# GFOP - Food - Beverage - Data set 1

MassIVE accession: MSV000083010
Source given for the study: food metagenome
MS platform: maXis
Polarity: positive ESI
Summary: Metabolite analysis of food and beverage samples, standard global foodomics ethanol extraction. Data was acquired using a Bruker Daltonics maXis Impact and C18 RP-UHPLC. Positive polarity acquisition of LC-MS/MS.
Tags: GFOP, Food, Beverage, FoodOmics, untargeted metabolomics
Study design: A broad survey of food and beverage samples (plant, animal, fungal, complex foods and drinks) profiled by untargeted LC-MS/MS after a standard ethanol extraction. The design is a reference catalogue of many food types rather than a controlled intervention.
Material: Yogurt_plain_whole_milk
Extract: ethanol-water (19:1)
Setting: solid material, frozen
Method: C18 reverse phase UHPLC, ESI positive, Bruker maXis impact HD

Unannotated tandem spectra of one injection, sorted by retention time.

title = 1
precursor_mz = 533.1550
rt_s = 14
182.033 = 7
191.038 = 32
200.044 = 24
263.059 = 22
272.065 = 39
279.038 = 13
281.069 = 20
321.049 = 13
344.087 = 15
353.090 = 38
354.102 = 8
362.097 = 100
363.099 = 10
381.071 = 6

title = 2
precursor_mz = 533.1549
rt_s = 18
182.032 = 6
191.038 = 28
200.044 = 22
261.028 = 4
263.059 = 21
272.065 = 37
279.037 = 8
281.070 = 18
321.049 = 10
344.086 = 10
353.091 = 40
354.104 = 8
362.097 = 100
363.098 = 10

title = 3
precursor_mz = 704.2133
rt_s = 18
145.049 = 8
163.059 = 28
164.063 = 2
263.060 = 2
272.065 = 5
281.070 = 4
325.113 = 12
343.123 = 4
344.086 = 2
353.091 = 11
362.097 = 84
363.099 = 8
365.105 = 100
366.109 = 10

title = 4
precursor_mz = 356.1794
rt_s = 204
86.096 = 13
89.058 = 2
99.078 = 3
104.105 = 27
124.997 = 15
166.059 = 2
173.113 = 12
174.116 = 4
184.070 = 100
185.073 = 8
186.075 = 2
258.107 = 2
338.170 = 3
356.179 = 8

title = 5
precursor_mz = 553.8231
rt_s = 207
129.099 = 95
198.121 = 19
226.115 = 56
257.156 = 18
258.141 = 26
275.165 = 19
337.184 = 22
372.217 = 100
373.220 = 32
398.233 = 33
408.217 = 22
426.229 = 63
539.311 = 39
553.821 = 48

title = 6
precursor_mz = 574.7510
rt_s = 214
86.094 = 12
129.098 = 9
130.083 = 5
136.072 = 8
147.108 = 14
173.124 = 100
174.127 = 7
201.117 = 18
226.077 = 6
237.117 = 7
310.167 = 9
327.123 = 6
411.218 = 8
425.711 = 8

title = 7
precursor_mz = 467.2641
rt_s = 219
86.094 = 20
115.084 = 17
129.099 = 74
136.071 = 14
157.129 = 65
198.119 = 27
226.113 = 100
227.117 = 16
248.156 = 17
264.129 = 18
375.206 = 24
375.706 = 16
389.174 = 59
390.178 = 15

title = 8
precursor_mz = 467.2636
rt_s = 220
70.062 = 11
84.080 = 18
86.095 = 31
115.083 = 27
129.098 = 72
136.071 = 22
157.129 = 57
198.118 = 24
226.112 = 100
227.115 = 11
247.101 = 14
248.154 = 23
264.127 = 18
389.173 = 36

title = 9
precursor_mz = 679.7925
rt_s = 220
86.093 = 25
148.058 = 29
183.145 = 22
184.104 = 23
203.060 = 23
211.138 = 16
212.097 = 100
213.101 = 14
217.077 = 22
235.087 = 40
309.147 = 25
316.142 = 16
422.229 = 22
622.218 = 15

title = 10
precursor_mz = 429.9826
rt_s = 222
84.079 = 32
86.095 = 52
110.067 = 83
115.083 = 28
129.098 = 92
136.071 = 100
157.130 = 74
173.124 = 26
198.119 = 29
221.098 = 30
226.113 = 97
247.103 = 25
249.092 = 37
389.174 = 28

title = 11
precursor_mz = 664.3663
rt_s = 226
86.094 = 8
129.097 = 9
147.074 = 7
150.055 = 6
183.145 = 11
217.112 = 11
226.149 = 6
246.143 = 9
338.134 = 5
540.005 = 6
582.994 = 6
622.016 = 100
623.019 = 12
647.378 = 8

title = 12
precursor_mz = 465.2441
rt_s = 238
84.078 = 19
86.094 = 50
129.098 = 38
141.099 = 14
156.100 = 14
175.115 = 27
183.107 = 15
185.159 = 21
196.103 = 32
201.118 = 100
226.111 = 33
271.171 = 21
288.198 = 22
387.264 = 52

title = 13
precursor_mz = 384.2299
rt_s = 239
70.064 = 8
84.078 = 23
129.098 = 47
136.072 = 100
181.129 = 24
183.144 = 17
197.157 = 9
200.171 = 11
211.141 = 12
233.124 = 12
239.145 = 28
275.144 = 12
323.233 = 11
341.248 = 14

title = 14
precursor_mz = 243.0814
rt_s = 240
130.061 = 11
145.074 = 16
170.067 = 23
171.069 = 4
172.082 = 95
173.084 = 7
190.089 = 6
197.079 = 4
198.062 = 100
199.062 = 14
200.073 = 9
216.071 = 71
217.075 = 7
243.081 = 62

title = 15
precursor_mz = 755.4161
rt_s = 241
198.118 = 11
226.113 = 58
327.160 = 8
355.154 = 74
356.153 = 12
454.220 = 47
455.224 = 12
525.254 = 21
568.286 = 9
585.311 = 100
586.314 = 31
624.322 = 30
625.325 = 9
755.411 = 16

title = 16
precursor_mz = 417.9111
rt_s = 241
84.079 = 16
129.099 = 67
136.072 = 100
137.074 = 14
230.143 = 36
233.123 = 18
235.139 = 14
239.144 = 25
254.148 = 13
256.162 = 21
261.117 = 11
275.145 = 18
311.199 = 12
329.211 = 37

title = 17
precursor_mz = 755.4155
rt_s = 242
115.082 = 9
198.119 = 17
226.112 = 70
355.153 = 80
356.154 = 13
426.222 = 13
454.216 = 40
455.221 = 20
525.254 = 22
568.284 = 13
585.312 = 100
586.313 = 26
624.323 = 22
755.410 = 11

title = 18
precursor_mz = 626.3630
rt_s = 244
129.099 = 11
136.071 = 3
157.128 = 5
226.114 = 5
226.152 = 3
230.145 = 6
233.124 = 3
261.117 = 3
284.133 = 3
355.197 = 3
389.171 = 3
541.002 = 8
623.018 = 100
624.020 = 26

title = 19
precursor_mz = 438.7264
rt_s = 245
84.078 = 12
104.051 = 6
129.099 = 10
132.078 = 8
144.075 = 8
146.056 = 32
159.087 = 21
181.129 = 8
183.145 = 10
188.066 = 100
189.069 = 11
205.092 = 19
331.192 = 6
386.235 = 10

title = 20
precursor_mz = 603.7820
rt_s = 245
84.078 = 7
104.050 = 8
129.099 = 14
146.057 = 7
159.087 = 22
183.145 = 27
188.066 = 100
189.070 = 9
202.077 = 9
205.092 = 34
211.139 = 15
318.173 = 10
331.114 = 7
415.224 = 16

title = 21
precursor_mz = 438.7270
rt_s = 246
70.064 = 6
84.078 = 15
129.099 = 14
132.077 = 8
144.076 = 10
146.056 = 34
159.088 = 18
181.128 = 9
183.146 = 9
188.066 = 100
189.068 = 13
205.093 = 15
374.231 = 6
386.232 = 8

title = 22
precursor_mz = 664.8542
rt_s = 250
129.099 = 53
136.071 = 8
159.088 = 8
226.149 = 14
233.125 = 15
253.096 = 15
256.137 = 11
284.134 = 25
405.723 = 24
406.224 = 16
409.180 = 8
550.325 = 14
622.016 = 100
623.021 = 14

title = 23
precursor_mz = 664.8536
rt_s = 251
86.094 = 10
129.097 = 20
175.082 = 8
226.151 = 8
256.138 = 10
284.133 = 11
405.719 = 14
406.226 = 5
434.232 = 6
525.267 = 7
611.327 = 8
622.015 = 100
623.023 = 14
647.371 = 5

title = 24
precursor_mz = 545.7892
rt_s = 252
70.064 = 18
120.079 = 24
129.098 = 20
143.115 = 30
199.104 = 30
204.129 = 37
217.129 = 100
227.096 = 88
245.123 = 52
326.164 = 59
338.679 = 17
351.195 = 53
450.263 = 20
460.739 = 23

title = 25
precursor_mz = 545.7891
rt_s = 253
70.064 = 28
120.078 = 26
129.098 = 26
143.115 = 35
199.103 = 31
204.129 = 30
217.128 = 100
227.097 = 93
245.122 = 33
326.166 = 50
351.195 = 45
450.261 = 17
460.739 = 17
461.235 = 18

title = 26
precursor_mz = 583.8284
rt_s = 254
84.078 = 13
127.083 = 20
129.099 = 100
130.103 = 10
136.071 = 14
175.085 = 13
226.151 = 10
233.122 = 11
256.139 = 14
261.121 = 9
284.132 = 29
405.720 = 19
455.286 = 8
550.323 = 10

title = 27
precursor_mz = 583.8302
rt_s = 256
84.078 = 14
127.083 = 18
129.098 = 100
136.072 = 10
226.148 = 12
230.145 = 12
233.124 = 16
239.144 = 11
256.140 = 17
261.118 = 12
284.132 = 32
397.214 = 11
405.720 = 16
550.322 = 11

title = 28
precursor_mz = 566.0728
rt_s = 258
70.064 = 14
84.078 = 13
110.069 = 13
129.100 = 100
136.073 = 29
159.089 = 17
226.150 = 15
233.124 = 18
256.141 = 23
272.174 = 13
284.131 = 31
397.221 = 14
405.720 = 14
550.326 = 12

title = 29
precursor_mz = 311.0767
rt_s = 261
92.048 = 18
108.042 = 34
127.047 = 3
141.051 = 4
154.059 = 11
155.066 = 8
156.009 = 41
156.074 = 100
157.077 = 6
173.056 = 8
218.020 = 9
230.077 = 5
245.100 = 12
311.077 = 22

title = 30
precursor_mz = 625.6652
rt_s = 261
120.079 = 23
129.100 = 14
136.075 = 7
183.147 = 6
279.167 = 7
299.202 = 9
477.987 = 9
540.000 = 15
558.010 = 7
593.797 = 9
594.296 = 6
622.022 = 100
623.024 = 73
624.024 = 12

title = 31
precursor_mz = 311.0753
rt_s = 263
92.047 = 19
108.042 = 36
127.048 = 4
141.051 = 5
154.058 = 11
155.065 = 8
156.008 = 40
156.073 = 100
157.075 = 7
173.054 = 10
218.019 = 8
230.076 = 4
245.099 = 12
311.075 = 17

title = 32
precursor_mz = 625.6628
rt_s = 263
120.079 = 12
129.100 = 4
136.073 = 4
299.204 = 3
393.966 = 6
413.969 = 4
477.982 = 7
539.994 = 15
541.002 = 10
558.009 = 7
593.797 = 5
622.019 = 100
623.022 = 63
624.027 = 12

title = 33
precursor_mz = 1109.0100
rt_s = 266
183.145 = 15
211.139 = 23
212.097 = 47
316.144 = 15
415.225 = 100
416.230 = 19
422.232 = 16
546.263 = 10
737.367 = 10
845.396 = 12
950.941 = 40
951.445 = 27
951.938 = 20
1109.007 = 62

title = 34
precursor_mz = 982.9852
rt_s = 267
120.077 = 47
129.099 = 58
136.071 = 57
187.102 = 88
233.123 = 93
261.118 = 100
405.205 = 60
424.176 = 50
495.211 = 48
535.260 = 81
623.303 = 48
809.400 = 69
867.094 = 56
916.113 = 47

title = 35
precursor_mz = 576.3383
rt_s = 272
70.064 = 20
86.094 = 29
129.099 = 48
155.080 = 18
183.145 = 26
231.166 = 27
342.197 = 26
356.193 = 21
390.721 = 42
391.223 = 25
404.718 = 100
405.221 = 36
405.719 = 23
447.263 = 30

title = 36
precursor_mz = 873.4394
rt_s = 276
120.077 = 49
143.115 = 55
233.123 = 100
261.118 = 61
268.159 = 26
279.165 = 42
613.790 = 37
614.289 = 29
649.308 = 58
649.808 = 40
788.386 = 66
788.890 = 60
789.390 = 30
873.444 = 32

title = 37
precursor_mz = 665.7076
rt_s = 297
86.094 = 76
101.067 = 29
136.072 = 100
169.129 = 39
197.124 = 25
230.107 = 29
231.165 = 89
249.154 = 80
258.103 = 61
277.149 = 47
292.122 = 39
405.204 = 70
534.245 = 34
622.018 = 68

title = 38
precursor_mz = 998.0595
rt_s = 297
101.068 = 15
136.072 = 15
249.154 = 21
258.102 = 37
277.148 = 15
405.206 = 51
441.297 = 29
534.246 = 53
535.249 = 14
730.363 = 13
730.938 = 14
843.447 = 14
882.981 = 13
998.059 = 100

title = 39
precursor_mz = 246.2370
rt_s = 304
88.073 = 9
106.084 = 21
202.211 = 6
228.228 = 19
229.228 = 5
246.237 = 100

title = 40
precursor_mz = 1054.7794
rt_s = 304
136.072 = 52
157.129 = 44
244.088 = 44
292.122 = 34
299.165 = 49
357.169 = 32
428.205 = 100
464.747 = 30
541.287 = 35
761.412 = 41
906.977 = 31
907.470 = 63
928.484 = 39
1054.784 = 30

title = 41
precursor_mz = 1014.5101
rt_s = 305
86.094 = 12
120.080 = 12
136.072 = 18
197.122 = 13
217.127 = 13
226.114 = 12
244.123 = 24
245.116 = 16
296.190 = 19
340.157 = 14
341.175 = 100
342.175 = 26
583.310 = 16
638.327 = 12

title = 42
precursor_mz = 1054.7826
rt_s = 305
136.072 = 57
157.130 = 48
185.125 = 49
244.087 = 41
292.121 = 43
299.164 = 50
405.203 = 35
428.205 = 100
464.741 = 29
530.333 = 32
541.286 = 39
907.471 = 51
928.484 = 48
1054.777 = 30

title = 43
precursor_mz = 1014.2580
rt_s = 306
86.095 = 12
120.076 = 13
136.072 = 23
169.128 = 17
197.123 = 17
231.171 = 11
244.122 = 26
292.119 = 12
310.203 = 13
341.174 = 100
342.177 = 29
421.162 = 14
583.307 = 11
638.336 = 14

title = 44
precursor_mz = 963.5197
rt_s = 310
86.094 = 41
136.072 = 74
169.129 = 55
183.144 = 38
197.123 = 48
231.165 = 100
258.103 = 41
292.124 = 40
299.201 = 41
441.298 = 49
731.438 = 35
928.482 = 46
928.980 = 40
929.477 = 31

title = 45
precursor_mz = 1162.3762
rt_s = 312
120.077 = 45
136.072 = 53
169.129 = 47
197.123 = 54
231.164 = 67
321.176 = 43
339.185 = 51
421.165 = 54
441.297 = 97
730.939 = 100
731.441 = 74
1094.655 = 50
1151.672 = 83
1152.676 = 57

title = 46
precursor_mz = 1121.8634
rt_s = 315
120.078 = 52
136.072 = 58
169.130 = 78
185.161 = 54
197.124 = 82
213.155 = 61
231.165 = 74
310.207 = 78
421.164 = 56
441.298 = 87
730.938 = 100
731.441 = 75
1008.527 = 62
1008.862 = 53

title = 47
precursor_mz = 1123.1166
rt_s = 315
136.072 = 74
169.129 = 77
197.124 = 87
213.155 = 60
231.165 = 79
310.206 = 88
421.164 = 62
441.299 = 100
730.940 = 100
731.438 = 85
744.067 = 61
1008.527 = 66
1008.861 = 64
1094.652 = 58

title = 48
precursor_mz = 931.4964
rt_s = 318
136.072 = 49
143.114 = 81
169.130 = 38
171.108 = 36
231.165 = 100
233.123 = 52
261.117 = 45
292.123 = 36
613.794 = 37
649.311 = 67
649.808 = 62
722.841 = 48
723.345 = 35
779.384 = 46

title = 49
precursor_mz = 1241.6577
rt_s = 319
441.298 = 100
649.309 = 67
730.939 = 96
731.440 = 71
734.358 = 69
807.892 = 68
864.435 = 92
864.933 = 71
920.976 = 65
921.479 = 68
1131.052 = 86
1131.555 = 94
1151.672 = 77
1241.662 = 91

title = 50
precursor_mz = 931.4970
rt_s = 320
86.095 = 54
136.072 = 64
143.114 = 100
169.129 = 54
231.166 = 95
233.122 = 80
261.118 = 54
613.792 = 47
649.309 = 92
649.812 = 71
722.842 = 54
723.340 = 48
779.380 = 48
779.881 = 46

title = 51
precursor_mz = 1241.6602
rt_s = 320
441.298 = 100
649.311 = 73
730.940 = 88
731.442 = 72
734.360 = 72
807.893 = 74
864.435 = 84
864.932 = 82
920.973 = 71
921.478 = 64
1131.054 = 69
1131.557 = 97
1132.056 = 73
1151.672 = 88

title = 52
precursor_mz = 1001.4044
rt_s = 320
86.095 = 43
120.078 = 100
136.072 = 68
169.130 = 42
197.125 = 34
231.167 = 49
278.144 = 39
395.218 = 34
798.893 = 71
799.391 = 42
937.966 = 36
995.999 = 47
996.507 = 50
997.002 = 47

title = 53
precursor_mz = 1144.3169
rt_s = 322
120.078 = 100
136.072 = 56
231.165 = 49
441.300 = 49
693.828 = 48
730.942 = 50
798.895 = 76
799.393 = 68
996.001 = 47
996.500 = 50
1061.521 = 45
1062.020 = 49
1135.056 = 48
1135.556 = 60

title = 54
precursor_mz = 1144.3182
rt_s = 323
120.077 = 100
136.073 = 46
183.145 = 44
231.165 = 74
395.220 = 46
693.825 = 47
694.329 = 47
730.936 = 50
798.894 = 81
799.398 = 70
996.002 = 54
996.507 = 58
1061.522 = 44
1135.556 = 62

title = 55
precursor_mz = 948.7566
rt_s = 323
86.095 = 20
101.069 = 16
120.077 = 65
136.072 = 34
169.129 = 29
187.139 = 100
197.122 = 22
211.140 = 16
215.134 = 33
226.114 = 18
231.164 = 19
251.143 = 16
292.122 = 16
296.156 = 22

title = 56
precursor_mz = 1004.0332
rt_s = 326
86.094 = 28
120.078 = 100
136.072 = 41
169.129 = 26
197.124 = 29
211.139 = 24
231.165 = 33
258.102 = 27
278.145 = 33
292.123 = 25
395.222 = 24
441.299 = 25
798.891 = 32
996.500 = 28

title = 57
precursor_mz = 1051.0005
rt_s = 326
86.095 = 16
120.078 = 56
136.072 = 28
169.130 = 17
187.139 = 100
211.139 = 16
215.135 = 36
231.165 = 25
258.103 = 15
278.144 = 16
292.124 = 15
395.220 = 20
441.298 = 17
730.937 = 16

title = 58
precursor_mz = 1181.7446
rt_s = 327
120.077 = 55
136.072 = 35
169.128 = 34
187.140 = 100
215.133 = 40
231.165 = 48
395.223 = 30
441.298 = 37
730.938 = 52
731.436 = 39
1014.175 = 37
1014.514 = 34
1151.665 = 38
1152.669 = 28

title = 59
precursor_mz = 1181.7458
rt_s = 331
120.078 = 49
136.073 = 40
169.130 = 36
187.141 = 100
211.140 = 31
215.135 = 39
231.164 = 49
441.298 = 32
730.936 = 36
731.438 = 40
1014.184 = 35
1014.514 = 33
1094.649 = 31
1151.669 = 43

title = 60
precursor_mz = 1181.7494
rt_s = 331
120.077 = 63
136.073 = 39
169.131 = 37
187.140 = 100
197.124 = 31
215.133 = 37
231.165 = 49
395.221 = 37
441.298 = 33
526.259 = 33
730.937 = 42
731.442 = 32
1014.515 = 34
1151.670 = 41

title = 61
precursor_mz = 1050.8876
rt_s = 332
86.094 = 20
120.078 = 53
136.071 = 34
169.129 = 20
187.140 = 100
197.123 = 19
211.139 = 20
215.134 = 31
231.165 = 28
278.144 = 20
292.124 = 17
395.220 = 22
526.263 = 18
730.940 = 23

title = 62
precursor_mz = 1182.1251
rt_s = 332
120.078 = 62
136.073 = 35
169.129 = 36
187.140 = 100
197.125 = 35
215.134 = 49
231.164 = 56
395.223 = 34
441.300 = 38
615.857 = 36
730.939 = 44
1014.186 = 36
1014.520 = 37
1151.674 = 37

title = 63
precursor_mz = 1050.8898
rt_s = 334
86.094 = 26
120.078 = 58
136.073 = 35
169.129 = 24
187.140 = 100
211.142 = 22
215.135 = 35
231.165 = 33
278.144 = 20
292.122 = 21
296.153 = 21
395.221 = 26
421.164 = 21
730.936 = 21

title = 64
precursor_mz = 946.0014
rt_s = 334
86.093 = 13
101.069 = 15
120.077 = 74
129.098 = 14
136.072 = 32
169.130 = 22
183.147 = 13
187.140 = 100
211.138 = 13
215.135 = 25
231.164 = 18
278.142 = 18
395.224 = 17
421.165 = 12

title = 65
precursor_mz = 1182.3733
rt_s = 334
120.079 = 73
136.071 = 33
169.131 = 36
187.140 = 100
215.134 = 35
231.165 = 53
258.105 = 31
296.159 = 28
395.220 = 38
441.296 = 34
730.942 = 43
1014.181 = 34
1151.679 = 43
1152.674 = 30

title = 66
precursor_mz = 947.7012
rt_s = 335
86.095 = 13
104.051 = 13
120.078 = 61
136.072 = 25
169.131 = 17
183.146 = 13
187.140 = 100
197.125 = 15
215.134 = 22
226.116 = 13
231.164 = 14
278.145 = 21
296.152 = 14
395.217 = 12

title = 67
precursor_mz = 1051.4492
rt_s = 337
120.078 = 80
136.070 = 42
169.129 = 51
187.139 = 100
197.124 = 26
215.133 = 40
226.113 = 23
231.165 = 47
233.088 = 23
245.122 = 25
324.223 = 23
441.298 = 25
526.263 = 23
731.440 = 24

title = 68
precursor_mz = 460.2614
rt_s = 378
91.054 = 2
107.084 = 14
108.087 = 2
111.041 = 3
117.065 = 2
119.083 = 100
120.087 = 9
129.052 = 8
133.063 = 4
135.078 = 57
136.081 = 5
147.062 = 5
281.134 = 6
415.206 = 7

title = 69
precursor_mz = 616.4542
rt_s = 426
89.058 = 55
133.083 = 84
134.085 = 26
177.108 = 42
393.964 = 21
413.967 = 21
415.962 = 26
455.980 = 21
475.977 = 18
477.984 = 27
540.000 = 100
558.008 = 27

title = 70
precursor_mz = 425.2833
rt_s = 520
365.099 = 61
366.104 = 19
425.283 = 100

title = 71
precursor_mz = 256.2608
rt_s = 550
70.065 = 9
83.082 = 6
84.080 = 13
98.095 = 5
238.249 = 15
239.260 = 4
256.261 = 100

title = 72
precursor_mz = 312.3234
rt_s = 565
88.074 = 13
310.309 = 2
312.323 = 100

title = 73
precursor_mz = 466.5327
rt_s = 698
365.109 = 2
466.531 = 100

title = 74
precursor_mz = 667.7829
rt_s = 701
365.103 = 34
452.283 = 7
467.302 = 6
510.327 = 7
651.435 = 10
667.782 = 100

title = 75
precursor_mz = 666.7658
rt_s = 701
135.003 = 10
365.099 = 29
651.426 = 10
666.766 = 100

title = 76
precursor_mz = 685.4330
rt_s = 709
365.108 = 1
685.432 = 100

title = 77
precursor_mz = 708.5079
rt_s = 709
365.102 = 29
439.201 = 12
495.264 = 62
496.268 = 17
497.266 = 7
551.324 = 94
552.332 = 29
553.328 = 10
607.387 = 100
608.393 = 45
663.451 = 93
664.452 = 38
665.454 = 10
706.467 = 7

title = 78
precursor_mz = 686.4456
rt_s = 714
132.985 = 3
135.002 = 4
365.105 = 8
670.779 = 3
671.118 = 5
672.096 = 4
683.434 = 6
686.446 = 100

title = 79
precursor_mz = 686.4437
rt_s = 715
135.002 = 10
365.102 = 14
365.225 = 5
366.108 = 5
649.411 = 4
670.784 = 4
671.103 = 6
686.443 = 100

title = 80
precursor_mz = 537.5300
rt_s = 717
135.004 = 4
254.245 = 2
281.293 = 13
282.214 = 2
282.277 = 100
283.281 = 22
284.285 = 3
299.303 = 23
300.303 = 6
310.305 = 2
365.103 = 4
366.106 = 2
426.785 = 1
537.538 = 7

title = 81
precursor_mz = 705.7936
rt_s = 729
134.999 = 7
365.102 = 23
452.285 = 4
690.129 = 5
690.462 = 4
703.542 = 14
705.797 = 100

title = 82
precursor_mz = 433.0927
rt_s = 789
90.976 = 14
158.963 = 18
177.013 = 3
184.889 = 5
226.954 = 8
267.041 = 5
305.085 = 2
365.105 = 100
366.110 = 17
367.111 = 4
